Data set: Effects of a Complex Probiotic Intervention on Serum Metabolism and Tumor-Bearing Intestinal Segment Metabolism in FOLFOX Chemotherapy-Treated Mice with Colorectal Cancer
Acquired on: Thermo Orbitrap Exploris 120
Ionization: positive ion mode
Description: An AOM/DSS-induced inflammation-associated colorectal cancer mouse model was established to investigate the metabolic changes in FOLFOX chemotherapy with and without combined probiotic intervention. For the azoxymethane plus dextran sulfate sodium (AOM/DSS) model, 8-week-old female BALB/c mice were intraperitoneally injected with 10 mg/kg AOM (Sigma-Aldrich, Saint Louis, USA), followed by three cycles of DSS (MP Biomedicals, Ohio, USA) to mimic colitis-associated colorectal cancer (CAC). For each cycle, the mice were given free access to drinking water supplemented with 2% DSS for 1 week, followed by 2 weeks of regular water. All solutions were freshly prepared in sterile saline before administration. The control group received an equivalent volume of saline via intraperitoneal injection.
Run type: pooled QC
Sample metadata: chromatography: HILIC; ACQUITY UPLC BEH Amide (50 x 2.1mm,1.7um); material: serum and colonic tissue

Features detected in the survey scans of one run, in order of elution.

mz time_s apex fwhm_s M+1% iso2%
681.494 25 1.4e6 2 - -
256.263 25 9.6e5 3 - -
416.285 25 7.1e5 3 - -
294.145 25 6.6e5 6 - -
74.060 25 5.9e5 7 - -
91.054 25 4.8e5 5 - -
540.447 25 4.4e5 6 - -
354.264 25 4.1e5 4 - -
206.121 25 3.1e5 7 - -
570.457 25 3.0e5 13 - -
496.420 25 2.9e5 10 - -
768.553 26 1.8e6 5 54 -
796.583 26 1.2e6 3 - -
89.071 26 1.1e6 3 - -
383.219 26 5.0e5 3 - -
359.219 26 4.9e5 3 - -
467.277 26 4.2e5 6 - -
718.537 26 2.9e5 9 - -
345.243 26 2.7e5 5 - -
233.078 27 2.9e6 3 - -
283.128 27 2.7e6 3 10 -
246.242 27 2.5e6 3 - -
314.207 27 2.5e6 4 17 -
301.119 27 2.4e6 3 - -
149.074 27 2.0e6 5 - -
286.310 27 1.7e6 3 - -
700.572 27 1.7e6 2 45 -
212.149 27 1.4e6 3 - -
336.167 27 1.2e6 3 - -
537.259 27 8.3e5 3 - -
214.180 27 8.0e5 3 - -
439.319 27 6.5e5 3 - -
422.290 27 5.5e5 7 - -
232.190 27 5.1e5 3 - -
394.259 27 4.5e5 5 - -
742.537 27 3.8e5 3 - -
612.184 27 2.7e5 11 - -
363.082 27 3.5e6 3 21 -
151.096 27 3.5e6 3 - -
256.175 27 2.7e6 4 - -
284.206 27 2.6e6 4 - -
279.137 27 2.2e6 4 - -
173.078 27 2.1e6 3 - -
124.052 27 2.1e6 3 - -
277.104 27 2.0e6 3 - -
279.097 27 2.0e6 3 - -
559.350 27 1.4e6 3 - -
168.123 27 1.1e6 3 - -
482.360 27 1.1e6 6 - -
334.142 27 8.3e5 3 - -
218.092 27 7.2e5 6 - -
533.335 27 7.0e5 3 - -
459.284 27 6.7e5 3 - -
89.060 27 6.0e5 5 - -
368.352 27 5.1e5 4 - -
373.244 27 4.5e5 7 - -
118.086 27 4.4e5 15 - -
325.216 27 4.3e5 6 - -
313.237 27 3.6e5 7 - -
133.086 27 3.3e5 3 - -
158.165 27 2.9e5 7 - -
411.287 28 2.6e6 4 - -
321.131 28 1.5e6 3 - -
318.148 28 9.6e5 5 - -
102.055 28 8.4e5 3 - -
337.104 28 6.3e5 3 - -
187.144 28 3.7e5 3 - -
81.045 28 3.0e5 11 - -
328.321 29 1.4e6 4 16 -
290.171 29 9.2e5 6 - -
86.096 29 8.6e5 5 - -
305.157 29 7.4e5 4 - -
304.150 29 6.1e5 4 - -
456.345 29 6.1e5 5 36 -
342.336 29 5.2e5 5 - -
286.140 29 4.5e5 4 - -
257.090 29 3.9e5 3 - -
337.237 29 3.8e5 9 - -
310.310 29 3.8e5 3 - -
206.138 29 3.7e5 3 - -
109.059 29 3.2e5 10 - -
359.229 29 3.0e5 3 - -
290.269 29 2.9e6 3 20 -
235.107 29 2.8e6 3 - -
246.152 29 2.4e6 4 15 -
218.211 29 1.8e6 4 - -
131.118 29 1.7e6 4 - -
130.086 29 1.5e6 3 - -
235.129 29 1.4e6 4 - -
513.317 29 1.1e6 4 32 -
375.214 29 1.0e6 5 - -
171.149 29 9.6e5 17 - -
349.208 29 7.8e5 4 - -
391.188 29 7.1e5 5 - -
280.165 29 6.9e5 3 - -
323.069 29 5.2e5 3 - -
214.155 29 5.2e5 3 - -
113.071 29 4.8e5 5 - -
234.982 29 4.5e5 4 - -
272.233 29 4.2e5 4 - -
103.131 29 3.3e5 8 - -
244.136 29 3.1e5 3 - -
217.118 29 2.7e5 3 - -
88.050 29 2.6e5 5 - -
256.166 29 2.6e5 3 - -
274.176 30 3.4e6 5 11 -
370.259 30 2.1e6 7 22 28
327.201 30 1.5e6 4 16 -
380.279 30 1.5e6 4 23 -
335.221 30 1.3e6 6 20 -
581.239 30 1.3e6 6 39 -
317.211 30 1.2e6 5 22 -
352.248 30 8.3e5 4 - -
129.066 30 7.3e5 5 - -
365.157 30 5.9e5 4 - -
250.956 30 5.6e5 4 - -
155.081 30 5.5e5 3 - -
229.154 30 5.2e5 4 - -
337.085 30 5.1e5 4 - -
493.225 30 4.7e5 3 - -
163.123 30 4.7e5 4 - -
128.143 30 4.0e5 14 - -
206.066 30 3.8e5 7 - -
349.183 30 3.5e5 3 - -
462.950 30 3.4e5 3 - -
178.971 30 2.9e5 4 - -
400.307 30 2.7e5 4 - -
99.055 30 2.6e5 5 - -
209.165 30 2.6e5 5 - -
90.091 30 2.5e5 6 - -
299.201 30 2.4e5 6 - -
205.118 31 2.9e6 8 - -
298.274 31 2.1e6 5 21 -
86.060 31 1.8e6 3 - -
110.071 31 1.1e6 8 - -
280.263 31 1.0e6 5 - -
477.230 31 8.0e5 3 28 -
353.232 31 6.6e5 5 - -
140.002 31 6.2e5 11 - -
364.186 31 5.7e5 5 - -
371.228 31 5.1e5 5 - -
286.176 31 3.7e5 5 - -
296.099 31 3.3e5 3 - -
301.216 31 2.9e5 12 - -
137.046 31 2.9e5 6 - -
320.269 31 2.7e5 4 - -
296.135 31 6.3e5 3 - -
409.183 31 4.9e5 5 - -
232.136 31 3.9e5 3 - -
334.197 31 3.3e5 3 - -
104.992 31 2.6e5 10 - -
398.290 32 3.5e6 5 26 -
88.112 32 1.7e6 17 - -
426.321 32 1.3e6 3 - -
165.051 32 1.3e6 11 - -
246.144 32 6.6e5 5 - -
184.133 32 5.9e5 12 - -
292.132 32 5.7e5 4 - -
276.155 32 4.4e5 3 - -
140.118 32 4.1e5 7 - -
310.140 32 4.0e5 3 - -
183.061 32 3.5e5 9 - -
70.029 32 2.6e5 5 - -
142.035 32 2.5e5 5 - -
201.123 33 3.0e6 3 - -
145.097 33 1.8e6 3 - -
90.066 33 1.5e6 5 - -
260.160 33 1.4e6 10 - -
260.124 33 1.2e6 2 - -
330.202 33 1.2e6 4 - -
175.144 33 1.1e6 4 - -
242.284 33 9.0e5 3 - -
231.134 33 8.8e5 5 - -
181.028 33 6.7e5 11 - -
88.076 33 6.5e5 8 - -
278.232 33 5.8e5 3 - -
813.683 33 5.6e5 5 45 -
182.129 33 5.0e5 3 - -
115.050 33 4.9e5 3 - -
87.055 33 4.7e5 3 - -
678.470 33 4.2e5 5 - -
396.274 33 3.3e5 7 - -
127.086 33 3.1e5 4 - -
516.300 33 2.5e5 3 - -
437.236 33 2.5e5 3 - -
814.572 33 3.4e6 3 - -
884.614 33 2.9e6 3 48 -
880.582 33 2.3e6 3 - -
890.661 33 2.0e6 2 - -
848.655 33 1.9e6 3 - -
214.253 33 1.9e6 3 - -
850.668 33 1.5e6 3 - -
846.638 33 1.5e6 3 - -
840.587 33 1.4e6 3 - -
844.620 33 1.4e6 3 - -
250.093 33 1.2e6 3 - -
910.631 33 1.2e6 3 - -
87.063 33 1.0e6 5 - -
804.590 33 1.0e6 3 - -
117.102 33 5.6e5 3 - -
560.327 33 4.3e5 3 - -
203.102 33 3.6e5 5 - -
272.258 33 3.2e5 3 - -
460.311 33 3.2e5 3 - -
238.089 33 3.0e5 3 - -
199.999 33 3.0e5 7 - -
778.573 34 3.6e6 4 42 -
520.332 34 3.4e6 3 19 -
772.526 34 3.0e6 4 54 -
88.290 34 2.9e6 3 - -
780.589 34 2.5e6 3 55 -
764.558 34 2.4e6 3 51 -
89.619 34 2.3e6 3 - -
92.845 34 2.0e6 3 - -
88.066 34 1.8e6 3 - -
85.287 34 1.6e6 3 - -
92.510 34 1.4e6 3 - -
88.401 34 1.4e6 3 - -
87.842 34 1.4e6 3 - -
221.113 34 1.3e6 5 - -
872.554 34 1.2e6 3 - -
789.560 34 1.1e6 3 - -
92.958 34 1.1e6 3 - -
90.957 34 1.0e6 3 - -
800.556 34 1.0e6 3 - -
497.235 34 8.8e5 3 - -
88.178 34 8.2e5 3 - -
92.621 34 8.0e5 3 - -
541.261 34 7.0e5 3 - -
874.567 34 6.7e5 3 - -
92.286 34 6.0e5 3 - -
453.209 34 5.4e5 4 - -
153.066 34 5.0e5 3 - -
604.353 34 4.3e5 3 - -
89.955 35 2.6e6 3 - -
360.362 35 1.6e6 3 - -
90.290 35 1.6e6 3 - -
824.613 35 1.5e6 5 63 -
846.539 35 1.4e6 4 48 -
83.170 35 1.0e6 4 - -
83.394 35 8.7e5 4 - -
93.182 35 6.0e5 3 - -
763.546 35 5.2e5 3 - -
380.330 35 5.0e5 3 - -
842.659 35 4.8e5 3 - -
585.287 35 3.7e5 6 - -
786.480 35 3.6e5 6 - -
83.618 35 3.5e5 4 - -
89.731 35 2.0e6 4 - -
828.551 35 1.8e6 4 48 -
84.510 35 1.8e6 5 - -
84.284 35 1.6e6 11 - -
738.542 35 1.3e6 5 56 -
844.524 35 1.2e6 4 45 -
85.399 35 1.1e6 5 - -
80.503 35 1.0e6 5 - -
746.511 35 8.9e5 5 52 -
823.600 35 6.4e5 4 - -
85.511 35 5.6e5 3 - -
89.395 35 4.1e5 3 - -
83.282 35 3.8e5 3 - -
88.510 35 3.7e5 4 - -
195.644 35 3.4e5 6 - -
84.397 36 2.4e6 3 - -
564.358 36 1.3e6 7 35 -
212.237 36 6.8e5 4 - -
173.092 36 6.2e5 5 - -
318.315 36 6.2e5 3 - -
86.729 36 5.5e5 7 - -
80.615 36 4.9e5 4 - -
90.403 36 3.0e5 5 - -
366.292 36 2.7e5 3 - -
87.512 37 2.9e6 5 - -
91.054 37 2.6e6 4 - -
87.288 37 2.4e6 5 - -
794.565 37 2.0e6 4 - -
824.554 37 1.9e6 5 58 -
740.558 37 1.2e6 6 - -
778.532 37 1.1e6 5 62 -
800.612 37 1.1e6 5 48 -
91.056 37 1.1e6 4 - -
722.511 37 9.3e5 7 - -
87.624 37 8.2e5 6 - -
82.733 37 7.5e5 5 - -
76.075 37 4.3e5 3 - -
87.736 37 3.8e5 6 - -
82.509 37 3.0e5 4 - -
783.069 37 2.8e5 9 - -
794.512 37 2.6e5 7 - -
204.105 37 2.5e5 9 - -
81.395 37 3.1e6 3 - -
790.535 37 2.3e6 7 57 -
184.073 37 1.1e6 11 - -
788.520 37 6.3e5 5 62 -
83.068 37 5.2e5 7 - -
85.395 37 4.9e5 7 - -
82.844 37 3.1e5 7 - -
774.598 38 3.6e6 7 54 13
284.331 38 2.9e6 5 21 -
716.558 38 2.6e6 9 44 -
84.733 38 1.3e6 7 - -
82.957 38 1.2e6 8 - -
730.572 38 1.2e6 8 38 -
84.062 38 9.0e5 7 - -
608.384 38 8.9e5 7 42 -
696.494 38 4.1e5 6 - -
276.268 38 3.8e5 3 - -
189.644 38 3.8e5 7 - -
714.543 38 3.2e5 8 - -
190.148 38 2.9e5 6 - -
801.545 38 2.3e5 5 - -
81.619 39 2.4e6 3 - -
728.558 39 2.1e6 7 36 -
81.507 39 2.1e6 3 - -
370.368 39 1.5e6 4 25 -
390.336 39 9.1e5 5 - -
414.336 39 8.0e5 3 - -
82.953 39 3.8e5 3 - -
392.352 39 3.8e5 3 - -
82.281 39 3.2e5 6 - -
736.435 39 2.7e5 7 - -
309.109 39 2.5e5 5 - -
702.542 39 2.5e6 8 45 -
366.336 39 2.1e6 5 27 -
340.320 39 1.9e6 5 22 -
770.509 39 1.7e6 9 - -
700.526 39 1.6e6 7 44 -
256.300 39 1.5e6 4 16 -
704.558 39 1.4e6 7 41 -
737.577 39 1.4e6 9 - -
728.521 39 1.3e6 9 - -
81.171 39 5.9e5 8 - -
79.842 39 5.0e5 7 - -
269.160 39 4.4e5 6 - -
629.315 39 4.4e5 5 - -
84.947 39 2.7e5 8 - -
318.279 40 1.9e6 5 27 -
652.412 40 1.1e6 6 34 -
674.510 40 7.6e5 7 45 -
168.113 40 6.2e5 7 - -
771.066 40 4.1e5 10 - -
82.729 40 3.5e5 7 - -
758.063 40 3.4e5 9 - -
364.321 40 3.4e5 5 - -
673.339 40 3.2e5 3 - -
328.321 40 2.8e5 6 - -
79.953 40 2.5e5 6 - -
184.206 41 1.1e6 5 - -
302.305 41 6.3e5 9 - -
184.056 41 3.1e5 3 - -
228.268 41 2.1e6 6 23 -
696.438 41 1.0e6 7 35 -
729.526 41 6.5e5 9 - -
314.305 41 6.2e5 5 - -
732.467 41 6.0e5 7 - -
285.290 41 4.5e5 4 - -
762.504 41 3.7e5 9 - -
761.659 41 3.2e5 4 - -
81.842 41 2.7e5 7 - -
81.619 42 2.8e6 5 - -
692.558 42 2.6e6 8 45 -
743.540 42 2.0e6 9 - -
78.505 42 1.5e6 7 - -
81.731 42 1.2e6 8 - -
168.065 42 1.1e6 13 - -
690.543 42 1.1e6 9 53 -
738.506 42 9.6e5 9 39 -
714.506 42 8.8e5 8 36 -
180.086 42 8.4e5 7 - -
78.616 42 5.6e5 6 - -
702.506 42 5.1e5 7 - -
379.248 42 4.4e5 10 - -
214.253 42 3.4e5 14 - -
80.062 42 3.3e5 7 - -
664.527 42 3.2e5 8 - -
676.527 42 3.2e5 7 51 -
752.519 42 3.1e5 7 - -
339.289 42 3.0e5 8 - -
678.542 42 2.8e5 7 - -
81.283 42 2.5e5 7 - -
79.838 42 2.5e5 5 - -
79.614 42 2.3e5 5 - -
692.521 43 1.5e6 7 45 -
300.191 43 1.3e6 6 16 -
758.639 43 7.4e5 4 - -
370.258 43 7.4e5 11 - -
99.055 43 6.8e5 9 - -
771.512 43 6.7e5 11 - -
302.171 43 5.2e5 5 - -
348.326 43 5.1e5 6 - -
740.461 43 4.7e5 7 - -
81.045 43 4.6e5 7 - -
688.491 43 3.8e5 9 - -
536.165 43 2.9e5 9 - -
819.605 43 2.5e5 6 - -
482.404 43 2.4e5 30 - -
678.506 43 1.8e6 8 42 -
113.071 43 1.5e6 5 - -
690.506 43 9.1e5 9 43 -
150.055 43 6.8e5 13 - -
